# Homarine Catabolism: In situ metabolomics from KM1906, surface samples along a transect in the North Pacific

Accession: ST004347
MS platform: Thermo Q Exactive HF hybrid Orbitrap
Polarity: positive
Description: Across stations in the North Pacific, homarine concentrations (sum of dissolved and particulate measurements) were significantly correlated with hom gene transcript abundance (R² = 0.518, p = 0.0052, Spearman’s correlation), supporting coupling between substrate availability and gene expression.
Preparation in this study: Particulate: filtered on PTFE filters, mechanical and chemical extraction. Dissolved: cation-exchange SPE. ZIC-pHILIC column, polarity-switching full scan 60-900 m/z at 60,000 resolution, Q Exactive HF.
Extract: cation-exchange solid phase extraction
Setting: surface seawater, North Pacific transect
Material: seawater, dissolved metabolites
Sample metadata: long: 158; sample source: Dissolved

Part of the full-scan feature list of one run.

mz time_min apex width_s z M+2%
187.144 9.83 2.2e4 54 - -
253.029 9.83 1.9e4 13 - -
98.061 9.83 1.8e4 83 - -
164.982 9.83 1.5e4 54 - -
230.917 9.85 3.2e4 90 - -
63.027 9.85 2.1e4 12 - -
211.170 9.85 2.0e4 8 - -
227.201 9.85 1.8e4 8 - -
212.165 9.85 1.7e4 32 - -
106.066 9.85 1.6e4 14 - -
243.207 9.86 1.5e4 16 - -
430.025 9.88 2.0e4 46 - -
71.050 9.88 1.9e4 7 - -
234.911 9.88 1.5e4 7 - -
73.040 9.88 1.5e4 6 - -
227.288 9.90 1.8e4 21 - -
122.060 9.91 1.9e4 55 - -
157.097 9.91 1.6e4 22 - -
84.081 9.91 1.6e4 11 - -
102.055 9.91 1.5e4 11 - -
146.118 9.93 3.9e4 18 - -
107.967 9.93 3.8e4 74 - -
130.069 9.93 3.5e4 16 - -
89.060 9.93 1.8e4 34 - -
96.033 9.93 1.7e4 25 - -
188.128 9.93 1.4e4 8 - -
212.033 9.94 4.8e4 54 - -
105.068 9.94 1.7e4 27 - -
185.118 9.94 1.5e4 19 - -
164.107 9.94 1.4e4 7 - -
104.108 9.96 6.3e4 32 - -
84.058 9.96 2.6e4 7 - -
314.147 9.96 2.0e4 121 - -
392.961 9.96 1.8e4 62 - -
140.980 9.96 1.5e4 7 - -
175.054 9.96 1.4e4 15 - -
246.099 9.96 1.4e4 17 - -
146.093 9.96 1.4e4 27 - -
200.968 9.99 2.7e4 105 - -
123.117 9.99 2.4e4 43 - -
95.019 9.99 1.9e4 157 - -
398.914 9.99 1.7e4 13 - -
143.082 9.99 1.7e4 15 - -
170.154 9.99 1.6e4 8 - -
180.982 9.99 1.4e4 11 - -
143.045 10.00 3.2e4 17 - -
340.349 10.00 1.8e4 89 - -
141.984 10.00 1.7e4 8 - -
115.087 10.00 1.5e4 6 - -
154.059 10.00 1.4e4 39 - -
547.916 10.00 1.4e4 7 - -
357.099 10.02 2.0e4 89 - -
209.154 10.02 1.7e4 20 - -
136.076 10.02 1.6e4 6 - -
261.144 10.02 1.6e4 12 - -
186.197 10.02 1.6e4 42 - -
185.154 10.02 1.4e4 24 - -
291.069 10.03 2.4e4 57 - -
140.107 10.03 2.1e4 68 - -
113.060 10.03 1.6e4 19 - -
136.062 10.03 1.6e4 35 - -
157.097 10.03 1.4e4 8 - -
186.953 10.05 4.2e4 64 - -
169.086 10.05 1.7e4 8 - -
241.004 10.05 1.6e4 23 - -
155.118 10.07 1.9e4 22 - -
211.097 10.07 1.7e4 43 - -
154.086 10.07 1.5e4 9 - -
436.343 10.08 1.8e4 42 - -
143.107 10.08 1.5e4 24 - -
126.053 10.10 3.1e4 70 - -
473.898 10.13 1.9e4 123 - -
125.096 10.13 1.8e4 73 - -
284.295 10.13 1.5e4 20 - -
354.940 10.13 1.5e4 17 - -
90.056 10.14 6.4e4 5 - -
396.395 10.14 1.5e4 20 - -
60.058 10.16 5.4e4 76 - -
193.134 10.16 1.5e4 19 - -
266.100 10.17 2.1e4 49 - -
118.998 10.17 1.6e4 14 - -
374.853 10.17 1.5e4 15 - -
160.097 10.17 1.5e4 7 - -
272.143 10.17 1.5e4 14 - -
205.069 10.19 3.3e4 18 - -
212.165 10.19 1.5e4 35 - -
71.050 10.19 1.4e4 9 - -
140.082 10.24 2.0e4 66 - -
162.076 10.24 1.9e4 22 - -
227.290 10.24 1.9e4 13 - -
318.896 10.24 1.8e4 33 - -
480.863 10.25 1.7e4 8 - -
367.072 10.25 1.6e4 15 - -
195.077 10.28 2.1e4 15 - -
159.077 10.28 2.0e4 25 - -
113.060 10.28 1.9e4 82 - -
174.113 10.28 1.7e4 25 - -
252.046 10.28 1.5e4 21 - -
680.482 10.28 1.5e4 31 - -
122.072 10.28 1.5e4 19 - -
